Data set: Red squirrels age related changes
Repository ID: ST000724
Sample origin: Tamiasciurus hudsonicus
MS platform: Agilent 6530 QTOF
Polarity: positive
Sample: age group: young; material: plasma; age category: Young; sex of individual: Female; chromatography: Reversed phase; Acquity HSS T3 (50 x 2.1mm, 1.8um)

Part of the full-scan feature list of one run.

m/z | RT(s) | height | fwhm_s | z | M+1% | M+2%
551.433 | 1374 | 1.9e4 | 4 | - | - | -
569.386 | 1374 | 1.1e5 | 4 | 1 | 32 | 11
585.380 | 1375 | 1.3e5 | 6 | 1 | 33 | 12
567.371 | 1377 | 8.7e4 | 7 | 1 | 32 | -
583.366 | 1378 | 2.5e5 | 5 | 1 | 32 | -
380.211 | 1378 | 1.0e5 | 4 | 1 | 22 | 39
321.211 | 1378 | 8.2e4 | 4 | 1 | 18 | -
381.298 | 1378 | 6.9e4 | 3 | 1 | 28 | -
603.464 | 1378 | 4.6e4 | 3 | 1 | 39 | -
332.293 | 1378 | 3.7e4 | 3 | - | - | -
364.208 | 1378 | 3.3e4 | 4 | - | - | -
546.361 | 1378 | 2.8e4 | 3 | - | - | -
339.185 | 1378 | 2.5e4 | 4 | 1 | 20 | 39
362.237 | 1378 | 2.1e4 | 4 | - | - | -
310.311 | 1378 | 2.0e4 | 3 | - | - | -
378.207 | 1378 | 1.9e4 | 4 | - | - | -
327.228 | 1378 | 1.8e4 | 4 | 1 | 22 | -
383.312 | 1378 | 1.6e4 | 3 | 1 | 22 | -
574.386 | 1379 | 9.0e4 | 3 | 1 | 31 | 7
647.568 | 1379 | 3.5e4 | 3 | 1 | 45 | -
552.403 | 1379 | 8.9e4 | 3 | 1 | 31 | -
578.416 | 1382 | 1.7e4 | 8 | 1 | 37 | -
551.359 | 1385 | 2.1e4 | 3 | - | - | -
365.246 | 1388 | 1.7e5 | 3 | 1 | 25 | -
343.264 | 1388 | 5.0e4 | 3 | 1 | 25 | 5
360.291 | 1388 | 3.6e4 | 3 | 1 | 28 | -
413.268 | 1388 | 1.5e5 | 3 | 1 | 25 | 4
391.285 | 1388 | 2.8e4 | 3 | 1 | 29 | -
783.576 | 1389 | 3.0e4 | 3 | 1 | 57 | 18
416.374 | 1389 | 2.1e4 | 3 | 1 | 29 | -
393.299 | 1390 | 1.0e6 | 4 | 1 | 24 | 4
371.317 | 1390 | 1.5e5 | 3 | 1 | 23 | 3
763.607 | 1390 | 1.4e5 | 2 | 1 | 48 | 13
319.264 | 1390 | 4.3e5 | 3 | 1 | 21 | 3
341.246 | 1390 | 1.5e5 | 3 | 1 | 23 | -
179.109 | 1390 | 5.8e4 | 3 | 2 | 24 | -
287.237 | 1390 | 3.1e4 | 3 | 1 | 22 | -
338.238 | 1390 | 3.0e4 | 2 | 2 | 44 | -
336.290 | 1390 | 2.5e4 | 3 | - | - | -
445.330 | 1392 | 1.4e5 | 3 | 1 | 27 | 4
423.335 | 1392 | 2.1e4 | 2 | 1 | 31 | -
295.264 | 1393 | 2.0e5 | 3 | 1 | 20 | 2
167.109 | 1393 | 7.8e4 | 3 | 2 | 22 | -
314.237 | 1393 | 4.9e4 | 3 | 2 | 41 | -
263.237 | 1393 | 3.1e4 | 3 | 1 | 20 | -
187.622 | 1393 | 2.5e4 | 3 | 2 | 29 | -
317.245 | 1393 | 2.4e4 | 3 | 1 | 26 | -
397.272 | 1393 | 2.8e4 | 3 | - | - | -
423.254 | 1395 | 8.5e4 | 5 | 1 | 25 | 41
323.226 | 1395 | 4.3e4 | 5 | 1 | 18 | -
364.254 | 1395 | 3.1e4 | 4 | 1 | 27 | -
407.251 | 1395 | 2.8e4 | 4 | 1 | 32 | -
812.544 | 1395 | 2.5e4 | 3 | 1 | 49 | 27
382.227 | 1395 | 2.3e4 | 5 | 1 | 28 | 42
585.381 | 1395 | 1.6e4 | 3 | 1 | 37 | -
569.386 | 1396 | 1.6e4 | 3 | 1 | 34 | 15
360.325 | 1398 | 3.4e5 | 3 | 1 | 24 | 3
338.343 | 1398 | 2.1e5 | 3 | 1 | 22 | 3
580.435 | 1399 | 4.6e4 | 4 | 1 | 38 | 9
602.416 | 1399 | 2.7e4 | 4 | - | - | -
367.262 | 1401 | 6.5e4 | 3 | 1 | 25 | 4
345.279 | 1401 | 1.9e4 | 3 | 1 | 27 | -
321.279 | 1402 | 2.8e4 | 3 | 1 | 22 | -
175.622 | 1404 | 4.8e4 | 3 | 2 | 20 | -
441.299 | 1406 | 2.8e4 | 10 | 1 | 30 | -
84.960 | 1407 | 3.9e4 | 42 | - | - | -
99.969 | 1408 | 2.3e4 | 56 | - | - | -
168.117 | 1410 | 3.1e4 | 4 | 2 | 22 | -
297.280 | 1410 | 5.7e4 | 3 | 1 | 21 | 3
188.630 | 1410 | 3.2e4 | 3 | 2 | 24 | -
316.253 | 1410 | 1.9e4 | 3 | 2 | 49 | -
594.451 | 1410 | 1.7e4 | 3 | 1 | 34 | -
541.355 | 1411 | 3.2e4 | 4 | 1 | 30 | 12
525.361 | 1412 | 2.9e4 | 3 | 1 | 31 | 13
125.986 | 1415 | 1.0e5 | 57 | - | - | -
141.959 | 1415 | 1.9e4 | 56 | - | - | -
184.986 | 1415 | 6.1e4 | 57 | - | - | -
485.362 | 1417 | 2.5e4 | 3 | 1 | 37 | 7
143.959 | 1417 | 7.1e4 | 56 | - | - | -
675.545 | 1420 | 6.8e4 | 4 | 1 | 41 | 10
697.527 | 1420 | 4.6e4 | 4 | 1 | 41 | 11
357.249 | 1420 | 1.9e4 | 4 | 2 | 43 | -
140.995 | 1422 | 2.1e4 | 56 | - | - | -
555.371 | 1422 | 3.9e4 | 3 | 1 | 32 | 13
608.465 | 1423 | 3.0e4 | 4 | 1 | 35 | 9
630.448 | 1423 | 2.1e4 | 4 | 1 | 37 | -
608.467 | 1423 | 2.8e4 | 5 | 1 | 39 | 10
539.375 | 1423 | 2.7e4 | 3 | 1 | 35 | 11
186.981 | 1423 | 2.5e4 | 56 | - | - | -
168.982 | 1424 | 4.8e4 | 61 | - | - | -
145.954 | 1424 | 2.8e4 | 56 | - | - | -
740.564 | 1424 | 2.1e4 | 4 | 1 | 48 | -
701.560 | 1426 | 1.5e5 | 4 | 1 | 43 | 11
723.544 | 1426 | 1.0e5 | 4 | 1 | 43 | 10
370.258 | 1426 | 3.3e4 | 5 | 2 | 50 | -
641.408 | 1427 | 8.5e4 | 3 | 1 | 36 | 13
497.365 | 1427 | 6.8e4 | 3 | 1 | 29 | 9
796.544 | 1428 | 2.9e4 | 4 | 1 | 48 | 22
774.566 | 1428 | 2.5e4 | 4 | 1 | 45 | -
721.586 | 1428 | 6.2e4 | 4 | 1 | 44 | -
743.568 | 1428 | 4.2e4 | 4 | 1 | 44 | 14
625.412 | 1428 | 2.4e4 | 3 | 1 | 37 | 14
380.269 | 1428 | 1.8e4 | 3 | 2 | 44 | -
689.561 | 1432 | 2.6e5 | 5 | 1 | 41 | 10
711.543 | 1432 | 2.0e5 | 3 | 1 | 42 | 10
364.257 | 1432 | 4.2e4 | 4 | 2 | 48 | -
719.570 | 1432 | 2.0e4 | 4 | 1 | 44 | -
469.364 | 1433 | 2.8e4 | 2 | 1 | 35 | -
592.461 | 1434 | 2.9e4 | 3 | 1 | 37 | 14
569.385 | 1434 | 1.2e6 | 3 | 1 | 35 | 11
293.179 | 1434 | 3.4e4 | 4 | 2 | 32 | -
620.491 | 1434 | 1.9e4 | 3 | 1 | 42 | 19
429.373 | 1434 | 1.9e4 | 3 | 1 | 34 | -
547.404 | 1435 | 3.7e5 | 4 | 1 | 33 | 11
564.430 | 1435 | 2.2e5 | 3 | 1 | 33 | -
754.538 | 1435 | 5.5e4 | 4 | 1 | 47 | 13
839.569 | 1435 | 1.9e4 | 3 | 2 | 112 | -
831.572 | 1435 | 2.6e4 | 3 | 2 | 101 | -
553.391 | 1436 | 1.4e6 | 6 | 1 | 36 | 11
823.573 | 1436 | 2.9e4 | 3 | 2 | 104 | -
604.498 | 1436 | 2.6e4 | 7 | 1 | 43 | -
531.408 | 1437 | 1.2e6 | 4 | 1 | 36 | 11
815.579 | 1437 | 3.2e4 | 3 | 2 | 106 | -
558.378 | 1437 | 1.9e4 | 5 | 2 | 63 | -
730.539 | 1438 | 2.0e5 | 4 | 1 | 43 | 11
285.182 | 1438 | 4.9e4 | 5 | 2 | 36 | -
550.385 | 1438 | 2.2e4 | 3 | 2 | 62 | -
752.521 | 1438 | 1.8e4 | 5 | 1 | 46 | -
804.553 | 1439 | 2.5e4 | 7 | 1 | 50 | 18
576.466 | 1440 | 3.1e4 | 8 | 1 | 38 | -
140.995 | 1441 | 1.8e4 | 7 | - | - | -
125.986 | 1441 | 8.3e4 | 7 | - | - | -
184.986 | 1441 | 5.5e4 | 7 | - | - | -
168.983 | 1441 | 4.3e4 | 7 | 1 | 16 | 5
84.960 | 1441 | 3.5e4 | 7 | - | - | -
145.954 | 1441 | 2.3e4 | 8 | 1 | 9 | 18
186.982 | 1441 | 2.0e4 | 7 | - | - | -
143.959 | 1442 | 6.3e4 | 7 | - | - | -
99.969 | 1442 | 2.1e4 | 7 | - | - | -
780.554 | 1442 | 9.9e4 | 10 | 1 | 47 | 14
802.538 | 1442 | 6.1e4 | 3 | 1 | 50 | -
778.538 | 1443 | 1.2e5 | 3 | 1 | 45 | -
397.755 | 1443 | 2.5e4 | 3 | 2 | 47 | -
756.556 | 1444 | 2.0e5 | 5 | 1 | 47 | 13
371.767 | 1444 | 3.7e4 | 6 | - | - | -
727.564 | 1445 | 2.9e4 | 6 | - | - | -
400.765 | 1445 | 2.4e4 | 6 | - | - | -
703.577 | 1446 | 1.5e6 | 4 | 1 | 45 | 11
722.546 | 1446 | 4.2e4 | 5 | 2 | 82 | -
731.535 | 1446 | 1.6e4 | 5 | 2 | 84 | -
725.559 | 1446 | 2.8e5 | 6 | 1 | 43 | -
380.252 | 1446 | 1.7e4 | 6 | - | - | -
371.265 | 1447 | 8.0e4 | 6 | 1 | 13 | 4
852.550 | 1447 | 2.3e4 | 4 | 1 | 51 | -
830.566 | 1448 | 5.3e4 | 6 | 1 | 47 | 16
768.554 | 1449 | 9.4e4 | 4 | 1 | 47 | 14
790.536 | 1449 | 3.9e4 | 3 | 1 | 49 | -
828.552 | 1449 | 2.2e5 | 4 | 1 | 52 | -
422.762 | 1449 | 4.8e4 | 4 | 2 | 53 | -
806.570 | 1450 | 6.6e5 | 4 | 1 | 51 | 14
766.536 | 1450 | 5.6e4 | 3 | 1 | 44 | -
744.555 | 1451 | 2.4e5 | 4 | 1 | 44 | 11
782.572 | 1453 | 1.7e6 | 5 | 1 | 50 | 14
801.542 | 1454 | 3.2e4 | 5 | 2 | 97 | -
502.331 | 1454 | 2.0e4 | 9 | 1 | 29 | -
804.553 | 1455 | 3.7e5 | 7 | 1 | 48 | -
410.762 | 1455 | 7.4e4 | 7 | 2 | 51 | -
729.592 | 1455 | 5.3e4 | 4 | 1 | 44 | 13
84.960 | 1457 | 2.6e4 | 9 | - | - | -
145.954 | 1457 | 1.9e4 | 9 | 1 | 9 | 14
125.986 | 1457 | 6.7e4 | 9 | - | - | -
143.959 | 1457 | 4.8e4 | 9 | - | - | -
184.986 | 1457 | 4.2e4 | 9 | 1 | 7 | 40
168.982 | 1457 | 3.6e4 | 9 | 1 | 16 | 5
732.555 | 1458 | 1.4e5 | 4 | 1 | 43 | 12
754.537 | 1458 | 6.6e4 | 4 | 1 | 46 | -
385.755 | 1458 | 1.8e4 | 4 | 2 | 43 | -
705.591 | 1459 | 1.5e5 | 4 | 1 | 43 | 11
770.570 | 1459 | 5.7e4 | 5 | 1 | 50 | 19
727.573 | 1459 | 4.9e4 | 4 | 1 | 45 | -
792.551 | 1459 | 2.7e4 | 5 | 1 | 48 | -
372.273 | 1459 | 1.8e4 | 4 | 2 | 48 | -
422.762 | 1460 | 5.4e4 | 4 | 2 | 54 | -
806.570 | 1461 | 6.7e5 | 4 | 1 | 51 | 16
828.552 | 1461 | 2.7e5 | 4 | 1 | 50 | 15
739.572 | 1461 | 1.9e4 | 3 | 1 | 50 | 16
717.591 | 1462 | 7.7e4 | 4 | 1 | 45 | 11
809.584 | 1462 | 3.5e4 | 5 | - | - | -
832.583 | 1462 | 2.5e4 | 5 | 1 | 53 | -
478.330 | 1462 | 1.9e4 | 6 | 1 | 28 | 6
804.553 | 1463 | 2.9e5 | 3 | 1 | 48 | -
410.762 | 1463 | 5.4e4 | 3 | 2 | 49 | -
801.541 | 1463 | 2.3e4 | 3 | 2 | 100 | -
782.571 | 1464 | 1.7e6 | 3 | 1 | 51 | 14
758.571 | 1470 | 1.8e6 | 7 | 1 | 48 | 13
777.541 | 1470 | 2.0e4 | 3 | 2 | 95 | -
780.553 | 1471 | 2.3e5 | 4 | 1 | 46 | -
398.762 | 1471 | 3.4e4 | 3 | 2 | 46 | -
125.986 | 1471 | 1.7e4 | 4 | 1 | 5 | -
808.586 | 1472 | 9.0e5 | 4 | 1 | 54 | 15
830.567 | 1472 | 1.4e5 | 3 | 1 | 50 | 18
423.769 | 1472 | 2.0e4 | 3 | 2 | 56 | -
746.569 | 1473 | 4.8e4 | 3 | 1 | 45 | 13
742.540 | 1478 | 2.7e4 | 4 | 1 | 46 | 13
803.558 | 1478 | 1.8e4 | 5 | 2 | 99 | -
411.771 | 1479 | 3.7e4 | 4 | 2 | 47 | -
125.986 | 1479 | 2.3e4 | 4 | - | - | -
784.587 | 1481 | 1.7e6 | 11 | 1 | 51 | 14
731.608 | 1481 | 2.1e5 | 5 | 1 | 46 | 11
753.589 | 1481 | 3.5e4 | 4 | 1 | 47 | 13
808.586 | 1482 | 5.6e5 | 4 | 1 | 50 | -
806.569 | 1482 | 3.1e5 | 7 | 1 | 49 | -
369.353 | 1482 | 2.0e5 | 4 | 1 | 29 | 4
766.574 | 1482 | 1.2e5 | 4 | 1 | 46 | 15
830.568 | 1482 | 9.1e4 | 3 | 1 | 52 | -
782.568 | 1482 | 2.5e4 | 7 | - | - | -
788.566 | 1482 | 2.4e4 | 3 | 1 | 47 | 22
780.556 | 1482 | 2.0e4 | 7 | 1 | 51 | -
834.601 | 1483 | 1.9e5 | 4 | 1 | 52 | 15
856.582 | 1483 | 2.8e4 | 4 | 1 | 53 | 25
796.586 | 1483 | 6.1e5 | 4 | 1 | 49 | 15
818.568 | 1483 | 9.0e4 | 4 | 1 | 49 | 21
756.554 | 1484 | 6.9e4 | 5 | 1 | 43 | -
724.528 | 1484 | 2.7e4 | 4 | 1 | 46 | 15
792.585 | 1484 | 1.9e4 | 5 | 1 | 56 | -
734.571 | 1484 | 4.4e5 | 4 | 1 | 44 | 11
742.573 | 1485 | 2.1e4 | 4 | 1 | 51 | -
810.602 | 1486 | 3.0e5 | 8 | 1 | 50 | 14
772.587 | 1487 | 8.2e5 | 5 | 1 | 48 | 14
794.569 | 1488 | 1.9e5 | 5 | 1 | 49 | -
405.770 | 1488 | 3.7e4 | 5 | 2 | 47 | -
832.583 | 1489 | 8.3e4 | 7 | 1 | 51 | -
184.985 | 1489 | 2.7e4 | 7 | 1 | 8 | 42
424.777 | 1489 | 1.7e4 | 7 | 2 | 58 | -
125.986 | 1490 | 5.2e4 | 8 | - | - | -
143.959 | 1490 | 3.1e4 | 7 | - | - | -
168.983 | 1490 | 2.3e4 | 7 | 1 | 19 | -
856.580 | 1490 | 2.0e4 | 4 | 1 | 55 | 20
84.960 | 1490 | 1.9e4 | 8 | - | - | -
792.581 | 1490 | 1.8e4 | 3 | - | - | -
768.591 | 1490 | 1.2e5 | 4 | 1 | 48 | 13
790.572 | 1490 | 3.5e4 | 3 | - | - | -
757.621 | 1491 | 2.2e4 | 3 | - | - | -
744.591 | 1492 | 5.7e4 | 6 | 1 | 47 | 11
760.587 | 1495 | 1.8e6 | 7 | 1 | 49 | 13
782.569 | 1496 | 3.0e5 | 9 | 1 | 47 | -
779.559 | 1496 | 2.5e4 | 8 | 2 | 95 | -
399.769 | 1497 | 5.5e4 | 5 | 2 | 46 | -
478.330 | 1497 | 2.1e4 | 6 | 1 | 27 | 6
794.607 | 1499 | 2.3e5 | 4 | 1 | 50 | 16
816.587 | 1499 | 6.9e4 | 4 | 1 | 49 | 17
168.982 | 1499 | 2.0e4 | 6 | 1 | 17 | 5
84.960 | 1499 | 1.9e4 | 6 | - | - | -
834.603 | 1499 | 3.1e5 | 4 | 1 | 52 | 18
856.585 | 1499 | 9.6e4 | 4 | 1 | 54 | 19
125.986 | 1499 | 4.5e4 | 6 | - | - | -
436.778 | 1499 | 1.8e4 | 4 | 2 | 55 | -
143.959 | 1500 | 2.9e4 | 6 | - | - | -
184.985 | 1500 | 2.5e4 | 6 | - | - | -
798.601 | 1501 | 3.6e4 | 5 | 1 | 54 | 26
792.579 | 1501 | 3.5e4 | 4 | 1 | 52 | -
745.620 | 1501 | 2.6e4 | 4 | 1 | 46 | 12
808.585 | 1501 | 1.6e5 | 4 | 1 | 52 | -
770.607 | 1501 | 9.3e4 | 3 | 1 | 49 | 15
412.777 | 1501 | 2.9e4 | 3 | 2 | 47 | -
832.584 | 1503 | 7.9e4 | 5 | 1 | 51 | -
810.602 | 1504 | 1.1e6 | 5 | 1 | 53 | 15
786.602 | 1511 | 1.7e6 | 9 | 1 | 50 | 14
744.555 | 1512 | 4.2e4 | 4 | 1 | 48 | 13
810.600 | 1513 | 1.5e5 | 6 | 1 | 44 | -
805.573 | 1513 | 2.1e4 | 6 | 2 | 94 | -
808.585 | 1513 | 2.6e5 | 8 | 1 | 49 | -
412.778 | 1514 | 4.6e4 | 9 | 2 | 53 | -
832.584 | 1514 | 2.2e4 | 12 | 1 | 58 | -
836.617 | 1514 | 8.7e4 | 5 | 1 | 52 | 18
858.597 | 1514 | 2.1e4 | 4 | 1 | 55 | 20
774.603 | 1517 | 2.2e5 | 5 | 1 | 46 | 12
758.598 | 1517 | 2.2e4 | 6 | 1 | 49 | -
796.588 | 1518 | 6.6e4 | 6 | 1 | 50 | 15
184.985 | 1522 | 3.8e4 | 28 | - | - | -
145.955 | 1522 | 1.9e4 | 28 | 1 | 9 | -
798.558 | 1522 | 1.7e4 | 3 | 1 | 51 | -
768.588 | 1523 | 4.7e4 | 5 | 1 | 45 | 19
746.607 | 1524 | 1.3e5 | 5 | 1 | 45 | 12
834.599 | 1525 | 1.9e5 | 9 | 1 | 52 | -
425.785 | 1525 | 3.7e4 | 8 | 2 | 55 | -
781.618 | 1525 | 2.6e4 | 6 | 1 | 58 | 18
812.618 | 1526 | 5.7e5 | 8 | 1 | 51 | 14
759.638 | 1526 | 1.2e5 | 6 | 1 | 52 | 14
836.616 | 1527 | 1.9e5 | 6 | 1 | 49 | 15
858.598 | 1527 | 5.5e4 | 6 | 1 | 53 | 18
794.603 | 1528 | 4.6e4 | 6 | 1 | 51 | 33
816.589 | 1529 | 1.8e4 | 5 | 1 | 50 | -
752.560 | 1530 | 1.6e5 | 5 | 1 | 46 | 13
774.545 | 1530 | 5.0e4 | 5 | 1 | 45 | -
824.617 | 1531 | 6.1e4 | 6 | 1 | 56 | 18
685.437 | 1531 | 2.6e4 | 5 | 1 | 47 | 11
846.597 | 1532 | 2.2e4 | 6 | 1 | 55 | 21
663.455 | 1532 | 1.7e4 | 5 | 1 | 53 | 14
762.602 | 1532 | 1.6e5 | 5 | 1 | 45 | 12
784.584 | 1532 | 5.7e4 | 6 | 1 | 49 | -
770.605 | 1533 | 2.8e4 | 6 | 1 | 50 | -
778.574 | 1534 | 2.4e4 | 5 | 1 | 53 | 26
800.616 | 1535 | 2.0e5 | 5 | 1 | 51 | 14
728.560 | 1535 | 1.5e5 | 5 | 1 | 44 | 13
750.541 | 1535 | 5.2e4 | 5 | 1 | 46 | -
822.602 | 1536 | 8.1e4 | 6 | 1 | 48 | -
84.960 | 1537 | 3.0e4 | 28 | - | - | -
168.982 | 1537 | 3.3e4 | 27 | - | - | -
143.959 | 1538 | 4.6e4 | 28 | - | - | -
818.604 | 1539 | 7.1e4 | 4 | 1 | 48 | -
796.622 | 1540 | 1.6e5 | 5 | 1 | 50 | 15
776.558 | 1541 | 3.4e4 | 5 | 1 | 52 | -
754.576 | 1542 | 1.2e5 | 5 | 1 | 44 | 13
413.785 | 1542 | 4.4e4 | 12 | 2 | 52 | -
810.600 | 1543 | 2.3e5 | 12 | 1 | 50 | -
807.591 | 1543 | 1.8e4 | 8 | 2 | 95 | -
788.618 | 1544 | 1.3e6 | 7 | 1 | 51 | 14
772.623 | 1544 | 1.8e5 | 7 | 1 | 49 | 13
746.571 | 1546 | 2.1e4 | 6 | 1 | 48 | 15
730.577 | 1547 | 2.1e5 | 5 | 1 | 43 | 11
752.558 | 1548 | 5.5e4 | 5 | 1 | 46 | -
811.643 | 1549 | 1.2e5 | 4 | 1 | 46 | -
833.651 | 1550 | 2.7e4 | 6 | 1 | 56 | 20
773.648 | 1556 | 2.8e4 | 8 | 1 | 52 | 14
795.630 | 1556 | 1.9e4 | 7 | - | - | -
615.496 | 1557 | 3.9e4 | 4 | 1 | 39 | 10
836.615 | 1559 | 1.3e5 | 15 | 1 | 51 | -
814.633 | 1560 | 1.7e5 | 14 | 1 | 49 | 15
426.793 | 1560 | 2.1e4 | 14 | 2 | 48 | -
838.628 | 1561 | 3.4e4 | 11 | 1 | 42 | -
860.613 | 1562 | 1.7e4 | 6 | 1 | 57 | 21
799.662 | 1564 | 1.7e4 | 7 | 1 | 48 | 18
665.512 | 1565 | 1.9e4 | 7 | 1 | 43 | -
616.565 | 1572 | 2.0e4 | 6 | 1 | 48 | 12
641.514 | 1573 | 5.0e5 | 5 | 1 | 41 | 9
636.558 | 1573 | 3.6e4 | 6 | 1 | 44 | 11
601.520 | 1573 | 2.3e4 | 6 | 1 | 44 | -
569.368 | 1574 | 2.6e4 | 5 | 1 | 36 | 16
748.623 | 1574 | 2.1e4 | 6 | 1 | 49 | 15
730.576 | 1576 | 2.9e4 | 6 | 1 | 48 | 14
802.631 | 1577 | 2.5e4 | 8 | 1 | 47 | 17
824.618 | 1577 | 1.9e4 | 7 | 1 | 53 | 18
832.662 | 1577 | 1.8e4 | 6 | 1 | 56 | 22
685.554 | 1583 | 4.2e4 | 20 | 1 | 50 | 15
774.638 | 1589 | 5.8e4 | 7 | 1 | 49 | 15
796.620 | 1589 | 4.5e4 | 7 | 1 | 50 | 15
787.670 | 1590 | 1.2e5 | 6 | 1 | 52 | 15
809.652 | 1590 | 8.1e4 | 7 | 1 | 54 | 16
732.592 | 1590 | 5.3e4 | 6 | 1 | 45 | 12
754.573 | 1590 | 2.4e4 | 6 | 1 | 48 | 16
790.633 | 1596 | 1.8e4 | 8 | 1 | 53 | 18
812.615 | 1596 | 1.8e4 | 8 | - | - | -
813.684 | 1598 | 2.0e5 | 7 | 1 | 52 | 14
835.667 | 1598 | 1.5e5 | 7 | 1 | 53 | 15
426.319 | 1598 | 2.7e4 | 8 | 2 | 54 | -
662.606 | 1604 | 3.4e4 | 6 | 1 | 46 | 11
617.513 | 1607 | 1.2e5 | 6 | 1 | 40 | 10
749.549 | 1607 | 2.8e4 | 13 | 1 | 54 | 16
816.650 | 1609 | 2.4e4 | 12 | 1 | 54 | 18
667.531 | 1614 | 1.8e4 | 7 | 1 | 47 | 13
688.623 | 1615 | 1.7e4 | 5 | 1 | 51 | 20
643.530 | 1626 | 3.8e5 | 7 | 1 | 43 | 10
638.573 | 1626 | 2.2e4 | 7 | 1 | 45 | 12
666.604 | 1626 | 1.7e4 | 7 | - | - | -
603.536 | 1626 | 2.3e4 | 7 | 1 | 43 | 12
667.536 | 1628 | 3.9e4 | 7 | 1 | 45 | 13
801.686 | 1630 | 5.1e4 | 8 | 1 | 50 | 15
823.669 | 1631 | 3.8e4 | 7 | 1 | 55 | 17
842.664 | 1646 | 2.4e4 | 9 | 1 | 58 | 19
864.646 | 1646 | 1.7e4 | 8 | 1 | 54 | -
834.680 | 1647 | 2.1e4 | 8 | 1 | 56 | 19
676.622 | 1649 | 2.5e4 | 8 | 1 | 45 | 13
669.544 | 1652 | 2.0e4 | 9 | 1 | 51 | 19
644.597 | 1655 | 9.7e4 | 8 | 1 | 43 | 10
622.614 | 1655 | 2.2e4 | 7 | 1 | 43 | 11
670.612 | 1667 | 7.1e4 | 8 | 1 | 46 | 12
837.684 | 1679 | 5.5e4 | 7 | 1 | 52 | 16
815.702 | 1679 | 5.3e4 | 9 | 1 | 53 | 16
690.638 | 1701 | 3.1e4 | 8 | 1 | 47 | 13
645.544 | 1706 | 3.3e4 | 8 | 1 | 42 | 12
658.613 | 1710 | 9.1e4 | 9 | 1 | 46 | 11
636.631 | 1710 | 1.8e4 | 9 | 1 | 46 | 14
672.629 | 1775 | 1.2e5 | 10 | 1 | 45 | 11
650.646 | 1776 | 2.4e4 | 10 | 1 | 47 | 14
